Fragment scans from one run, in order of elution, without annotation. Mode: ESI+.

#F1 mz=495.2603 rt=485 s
major [above 33% of base peak]: 493.3326, 495.2616 | moderate [8-33%]: 439.1974 | minor [below 8%]: 89.0612, 101.0599, 133.0910, 251.0328, 283.1831, 383.1346, 384.1384, 440.2040, 441.2072

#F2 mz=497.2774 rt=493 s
major [above 33% of base peak]: 441.2131, 497.2766 | moderate [8-33%]: 385.1502, 442.2166, 494.5708 | minor [below 8%]: 89.0597, 109.1025, 123.1167, 137.0973, 139.0773, 163.1471, 175.0770, 177.1358, 227.1329, 261.1078, 269.1396, 277.2190, 295.2270, 329.0902, 386.1590, 439.1944, 443.2194, 495.2660, 495.3669, 495.5729

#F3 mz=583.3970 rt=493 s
major [above 33% of base peak]: 583.3978 | minor [below 8%]: 117.0925, 175.1372, 180.9874, 199.0024, 235.0008, 236.0077, 237.0558, 244.9872, 255.1603, 262.9969, 264.0047, 265.0003, 270.3245, 277.0697, 295.0814, 313.1973, 319.0635, 323.0737, 337.1050, 389.2503, 447.2996, 505.3349, 563.3829, 580.3850, 580.8929, 581.3020, 581.3882

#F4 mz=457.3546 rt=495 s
major [above 33% of base peak]: 199.0255, 457.3530 | moderate [8-33%]: 127.0404, 153.0196, 171.0304, 181.0151, 217.0370, 437.3432 | minor [below 8%]: 81.0371, 95.0867, 105.0351, 109.0301, 121.1029, 125.0240, 133.1026, 147.1215, 149.0603, 161.1371, 180.9755, 200.0295, 201.1320, 215.1480, 218.0390, 340.2718, 341.2762, 423.3293, 441.3339, 455.3512

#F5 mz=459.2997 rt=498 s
major [above 33% of base peak]: 199.0244, 457.3528 | moderate [8-33%]: 127.0398, 151.0040, 153.0192, 169.0131, 171.0300, 197.0100 | minor [below 8%]: 95.0873, 109.0258, 123.1193, 128.0462, 135.1203, 178.9995, 187.0250, 200.0279, 215.0236, 217.0373

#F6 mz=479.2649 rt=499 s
major [above 33% of base peak]: 423.2010, 479.2642 | moderate [8-33%]: 367.1369 | minor [below 8%]: 105.0387, 109.1028, 125.0992, 127.0412, 147.1144, 199.0250, 251.0462, 252.0557, 308.1118, 311.0795, 364.1778, 368.1436, 379.2011, 424.2047, 425.2116, 476.3530, 477.2979, 477.3365

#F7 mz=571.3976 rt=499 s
major [above 33% of base peak]: 115.0764, 337.1084, 383.2063, 569.4042 | moderate [8-33%]: 117.0930, 129.0193, 175.0245, 175.1325, 233.0918, 261.1123, 287.1493, 311.1833, 329.1971, 338.1075, 365.1382, 365.1940, 387.2313, 445.2884 | minor [below 8%]: 99.0820, 147.0343, 157.1252, 173.1156, 253.1426, 291.0511, 389.2507, 503.3265, 505.3315, 561.3622

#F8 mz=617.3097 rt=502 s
major [above 33% of base peak]: 617.3104 | moderate [8-33%]: 179.0695, 259.0368, 269.1382, 315.0991, 389.1722, 540.0090, 561.2471 | minor [below 8%]: 167.0680, 177.0295, 195.0658, 270.1416, 275.0316, 316.1021, 331.0939, 333.1100, 351.1425, 415.9755, 455.9888, 475.9971, 477.9924, 487.1736, 515.2423, 543.2357, 558.0226, 562.2529, 613.9224, 615.4246

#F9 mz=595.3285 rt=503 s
major [above 33% of base peak]: 180.9917 | moderate [8-33%]: 99.0087, 152.9960, 155.0724, 162.9812, 173.0818, 199.0020, 237.0543, 262.9968, 409.1266 | minor [below 8%]: 89.0257, 98.9843, 117.0191, 117.0917, 145.0875, 156.0728, 181.9960, 196.9896, 235.0028, 253.0490, 278.9924, 293.1172, 297.0027, 319.0599, 335.0511, 353.0690, 393.1402, 465.1913

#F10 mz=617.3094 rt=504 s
major [above 33% of base peak]: 315.0992, 617.3089 | moderate [8-33%]: 179.0690, 259.0351, 269.1377, 275.0311, 389.1755, 540.0083, 558.0190, 561.2469 | minor [below 8%]: 167.0679, 177.0299, 195.0637, 270.1425, 316.1021, 331.0933, 333.1082, 351.1430, 393.9722, 413.9810, 455.9893, 475.9977, 477.9924, 487.1685, 515.2401, 543.2333, 613.9260, 614.4278

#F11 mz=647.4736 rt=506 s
major [above 33% of base peak]: 337.1071 | moderate [8-33%]: 338.1089, 647.4732 | minor [below 8%]: 311.0071, 519.2584, 645.4360

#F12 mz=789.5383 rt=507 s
major [above 33% of base peak]: 789.5381 | minor [below 8%]: 89.0607, 133.0881, 184.0749, 185.0772, 309.2813, 310.2846, 311.2866, 337.1081, 338.1040, 365.1349, 445.2389, 475.3203, 551.3204, 552.3231, 786.5035, 786.5866, 787.4800

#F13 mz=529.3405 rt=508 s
major [above 33% of base peak]: 223.0620, 251.0561 | moderate [8-33%]: 169.0505, 177.0563, 179.0727, 195.0678, 205.0506, 207.0668, 224.0646, 241.0718, 252.0577, 269.0692, 279.1269, 325.1297 | minor [below 8%]: 97.0651, 151.0781, 197.0807, 221.1167, 223.0201, 233.0464, 270.0721, 297.1342, 307.1170, 527.3538, 527.4014

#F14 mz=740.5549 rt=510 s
major [above 33% of base peak]: 309.2802 | moderate [8-33%]: 133.0876, 310.2849 | minor [below 8%]: 89.0629, 177.1147, 311.2860, 335.2953, 337.1064, 737.4069

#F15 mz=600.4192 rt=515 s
major [above 33% of base peak]: 115.0770, 259.0358, 315.0995, 365.1383, 527.2400, 545.2512, 597.3948, 597.8884 | moderate [8-33%]: 97.0654, 99.0825, 157.1212, 179.0678, 261.1151, 311.1884, 316.1050, 369.2295, 387.2379, 389.2553, 443.1928, 445.2733, 446.2106, 471.1768, 485.3205, 499.2428, 503.3240, 598.3973, 598.4521, 600.4197

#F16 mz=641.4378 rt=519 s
major [above 33% of base peak]: 641.4384 | minor [below 8%]: 115.0754, 117.0907, 149.0604, 157.1053, 175.1324, 186.1244, 215.1463, 233.1758, 303.1434, 313.1995, 325.2006, 326.2033, 331.2111, 337.1058, 338.1124, 389.2550, 390.2564, 447.2951, 448.2968, 505.3387, 563.3801, 564.3804, 621.4175, 622.4240, 638.4313, 638.9393, 639.3957

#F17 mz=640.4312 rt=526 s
major [above 33% of base peak]: 640.4316 | moderate [8-33%]: 325.2008, 337.1059 | minor [below 8%]: 89.0628, 115.0773, 117.0933, 133.0857, 173.1182, 317.1743, 326.2028, 331.2107, 338.1102, 339.1098, 369.2277, 387.2360, 389.2534, 445.2752, 447.2994, 505.3331, 561.3652, 563.3762, 590.3898, 619.4260, 621.4286, 637.3561, 637.4331, 637.5067, 638.4354

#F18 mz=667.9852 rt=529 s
major [above 33% of base peak]: 117.0923, 175.1349, 186.1264, 233.1767, 325.2007, 365.1399, 389.2565, 447.2950, 505.3382, 563.3797, 621.4219 | moderate [8-33%]: 81.0325, 99.0829, 115.0777, 157.1070, 215.1451, 255.1595, 291.2206, 313.2002, 331.2091, 371.2415, 390.2589, 564.3894, 665.4401, 665.5023, 666.4426

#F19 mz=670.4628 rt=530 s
major [above 33% of base peak]: 670.4627 | minor [below 8%]: 99.0804, 115.0775, 117.0926, 157.1059, 175.1350, 186.1244, 233.1794, 255.1581, 313.2003, 325.2039, 331.2118, 365.1391, 366.1399, 371.2484, 389.2535, 407.2099, 447.2985, 448.3013, 487.3288, 505.3405, 506.3450, 563.3792, 621.4255, 667.4428, 667.5128, 668.4556, 668.5181

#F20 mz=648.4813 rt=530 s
major [above 33% of base peak]: 337.1078 | moderate [8-33%]: 117.0918, 338.1113 | minor [below 8%]: 87.0452, 99.0824, 108.0875, 115.0770, 137.1099, 157.1247, 175.1341, 233.1790, 278.9932, 645.4883

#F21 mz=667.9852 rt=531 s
major [above 33% of base peak]: 117.0925, 157.1052, 175.1346, 325.2010, 365.1412, 389.2533, 447.2988, 505.3409, 621.4224 | moderate [8-33%]: 99.0826, 108.0894, 115.0776, 186.1268, 233.1779, 291.2207, 313.2033, 331.2131, 366.1414, 371.2440, 390.2557, 407.2077, 429.2899, 506.3429, 563.3824, 564.3858, 622.4264, 665.4440, 665.4921

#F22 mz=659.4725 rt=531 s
major [above 33% of base peak]: 117.0930, 175.1359, 233.1772, 389.2542, 447.2975, 505.3391, 563.3843, 621.4244 | moderate [8-33%]: 81.0330, 87.0460, 99.0829, 108.0882, 115.0771, 157.1082, 157.1233, 313.2024, 331.2129, 371.2413, 390.2562, 429.2865, 445.2843, 448.3003, 487.3262, 506.3454, 561.3633, 564.3884, 622.4268, 657.4904

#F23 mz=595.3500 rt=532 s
major [above 33% of base peak]: 593.3367, 595.3527 | moderate [8-33%]: 537.2737, 539.2850 | minor [below 8%]: 149.0614, 199.1333, 337.1117, 463.1962, 465.2085, 481.2088, 483.2234, 519.2603, 538.2743, 540.2930

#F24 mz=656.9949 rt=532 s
major [above 33% of base peak]: 115.0771, 117.0929, 175.1351, 233.1776, 313.2013, 389.2544, 447.2983, 505.3409, 563.3819, 621.4248 | moderate [8-33%]: 87.0461, 99.0817, 108.0883, 137.1094, 157.1051, 157.1247, 176.1408, 291.2188, 305.1574, 331.2139, 371.2422, 448.2995, 506.3459, 561.3672, 564.3896, 619.4092, 622.4329, 654.4940

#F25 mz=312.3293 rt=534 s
major [above 33% of base peak]: 149.0616, 312.3298 | moderate [8-33%]: 88.0768, 105.0350 | minor [below 8%]: 77.0405, 95.0517, 106.0402, 150.0640, 310.3167

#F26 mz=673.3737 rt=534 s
major [above 33% of base peak]: 670.4615, 670.9632 | moderate [8-33%]: 407.2078, 669.9548, 671.4666, 673.3752 | minor [below 8%]: 408.2129, 617.3101

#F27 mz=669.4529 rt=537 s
major [above 33% of base peak]: 669.4531 | moderate [8-33%]: 115.0760, 197.0091, 365.1378 | minor [below 8%]: 117.0920, 151.0034, 169.0130, 178.9974, 187.0237, 215.0180, 233.0310, 253.0715, 271.0788, 289.0970, 325.1994, 366.1422, 387.2396, 445.2762, 447.2882, 459.3286, 503.3241, 505.3346, 563.3821, 621.4249, 666.4977, 667.0917, 667.4330, 667.5087

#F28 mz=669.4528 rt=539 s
major [above 33% of base peak]: 669.4516 | moderate [8-33%]: 115.0754, 197.0099, 325.2000, 365.1396 | minor [below 8%]: 117.0927, 141.0199, 169.0144, 177.1133, 187.0253, 215.0182, 225.0753, 271.0842, 283.2679, 329.1948, 337.1071, 366.1396, 389.2485, 445.2786, 447.2913, 460.3241, 505.3371, 563.3806, 666.4850, 666.7560, 667.0762, 667.4323, 667.5101

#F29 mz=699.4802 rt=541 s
major [above 33% of base peak]: 699.4810 | minor [below 8%]: 99.0806, 117.0919, 157.1071, 175.1322, 176.1357, 186.1253, 215.1447, 233.1756, 311.2925, 313.1996, 331.2112, 371.2415, 389.2525, 390.2524, 447.2958, 448.3011, 505.3404, 506.3408, 563.3754, 564.3739, 621.4218, 622.4228, 679.4639, 680.4653, 696.4562, 697.4663

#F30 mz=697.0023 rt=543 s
major [above 33% of base peak]: 117.0916, 157.1046, 157.1244, 175.1335, 186.1256, 233.1757, 313.1981, 331.2104, 389.2530, 447.2944, 505.3372, 563.3774, 621.4241, 679.4628 | moderate [8-33%]: 81.0325, 99.0807, 115.0762, 215.1474, 291.2206, 371.2405, 448.3002, 506.3411, 564.3814, 622.4227, 680.4664, 693.4617, 694.4575, 695.4748

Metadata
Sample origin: Homo sapiens
Instrument: maXis
Preparation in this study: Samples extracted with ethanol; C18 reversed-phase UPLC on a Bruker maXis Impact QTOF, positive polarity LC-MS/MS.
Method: C18 RP-UPLC maXis Impact positive mode
Clinical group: healthy late preterm infant
Accession: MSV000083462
